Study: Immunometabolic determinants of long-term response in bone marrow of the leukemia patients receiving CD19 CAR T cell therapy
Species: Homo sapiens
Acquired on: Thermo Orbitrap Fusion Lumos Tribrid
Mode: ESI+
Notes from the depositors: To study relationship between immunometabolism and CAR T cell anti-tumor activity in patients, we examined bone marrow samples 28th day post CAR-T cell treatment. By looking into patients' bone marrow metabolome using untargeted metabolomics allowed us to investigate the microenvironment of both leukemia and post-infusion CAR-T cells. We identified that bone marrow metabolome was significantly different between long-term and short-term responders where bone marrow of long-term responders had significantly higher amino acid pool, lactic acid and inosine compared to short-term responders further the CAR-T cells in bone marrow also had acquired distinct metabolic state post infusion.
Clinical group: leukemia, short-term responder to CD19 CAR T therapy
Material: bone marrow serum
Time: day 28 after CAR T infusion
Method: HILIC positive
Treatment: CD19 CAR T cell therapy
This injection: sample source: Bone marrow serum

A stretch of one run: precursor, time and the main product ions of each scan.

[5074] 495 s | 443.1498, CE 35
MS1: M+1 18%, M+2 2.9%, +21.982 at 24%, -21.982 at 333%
-----
443.1495 = 100
385.1441 = 74
375.3648 = 2
345.1518 = 3
329.1256 = 2
283.1123 = 5
239.0867 = 5
235.0547 = 2
221.0757 = 2
195.0601 = 6
172.8817 = 2
165.0500 = 2
164.0291 = 2
151.0338 = 4
145.9874 = 2
136.9218 = 2
118.9717 = 2
107.0079 = 3
103.0388 = 5
62.9816 = 2
59.0603 = 2
59.0490 = 2
-----

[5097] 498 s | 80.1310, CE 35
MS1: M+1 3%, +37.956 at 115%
-----
76.0447 = 4
62.0884 = 100
61.0918 = 10
60.0743 = 32
48.0745 = 6
44.0462 = 31
42.0416 = 11
-----

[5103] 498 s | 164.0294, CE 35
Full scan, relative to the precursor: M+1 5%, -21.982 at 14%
-----
164.0293 = 6
155.8838 = 3
120.0027 = 18
119.9701 = 4
97.9043 = 3
62.9815 = 100
60.0806 = 3
58.0649 = 4
43.0177 = 4
-----

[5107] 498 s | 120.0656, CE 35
-----
1095.5833 = 3
959.2932 = 2
637.9995 = 2
557.8481 = 3
460.9184 = 3
341.2760 = 2
322.7142 = 2
178.2939 = 5
178.2844 = 9
176.7984 = 2
154.0250 = 2
140.9531 = 2
133.3578 = 2
131.3832 = 2
130.6268 = 2
125.4050 = 2
120.1014 = 16
120.0803 = 94
120.0650 = 100
120.0027 = 96
-----

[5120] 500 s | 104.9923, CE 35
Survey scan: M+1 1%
-----
102.9745 = 29
95.0488 = 72
88.9010 = 33
82.1145 = 34
64.0156 = 73
61.9485 = 34
60.0806 = 100
58.0649 = 100
52.9921 = 31
50.9498 = 30
45.0334 = 66
-----

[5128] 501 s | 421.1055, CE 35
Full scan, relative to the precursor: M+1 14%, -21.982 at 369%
-----
421.1051 = 100
363.1620 = 22
362.3425 = 9
358.1886 = 8
338.1681 = 8
323.1062 = 9
305.1578 = 12
297.0924 = 14
275.0474 = 25
249.0322 = 9
243.0528 = 8
231.0211 = 10
186.9951 = 12
146.9816 = 11
142.9690 = 8
135.0438 = 14
62.9815 = 9
-----

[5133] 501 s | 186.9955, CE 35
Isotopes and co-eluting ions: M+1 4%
-----
178.0307 = 9
175.8170 = 7
104.9919 = 100
97.1162 = 10
83.9114 = 7
60.9000 = 7
55.0540 = 7
-----

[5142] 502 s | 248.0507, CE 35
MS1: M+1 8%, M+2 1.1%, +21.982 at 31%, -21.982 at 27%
-----
248.0503 = 7
149.0958 = 3
148.0341 = 100
144.0027 = 3
140.0940 = 2
125.0899 = 7
125.0836 = 3
124.0865 = 15
62.9816 = 4
-----

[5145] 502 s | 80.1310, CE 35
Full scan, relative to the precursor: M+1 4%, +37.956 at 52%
-----
74.0810 = 4
62.0884 = 100
60.0743 = 29
48.0744 = 6
44.0462 = 29
42.0415 = 12
-----

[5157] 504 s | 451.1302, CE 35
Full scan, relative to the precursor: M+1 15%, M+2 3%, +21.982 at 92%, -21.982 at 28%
-----
248.0503 = 100
230.0398 = 3
148.0342 = 97
-----

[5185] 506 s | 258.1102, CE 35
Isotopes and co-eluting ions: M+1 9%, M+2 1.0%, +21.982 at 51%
-----
258.1096 = 2
184.0730 = 4
124.9995 = 21
104.1067 = 100
98.9839 = 3
86.0962 = 20
60.0805 = 7
-----

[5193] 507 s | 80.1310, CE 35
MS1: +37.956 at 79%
-----
71.0811 = 5
62.0884 = 100
61.0917 = 8
60.0743 = 33
55.9853 = 5
48.0744 = 9
44.0462 = 39
42.0416 = 10
-----
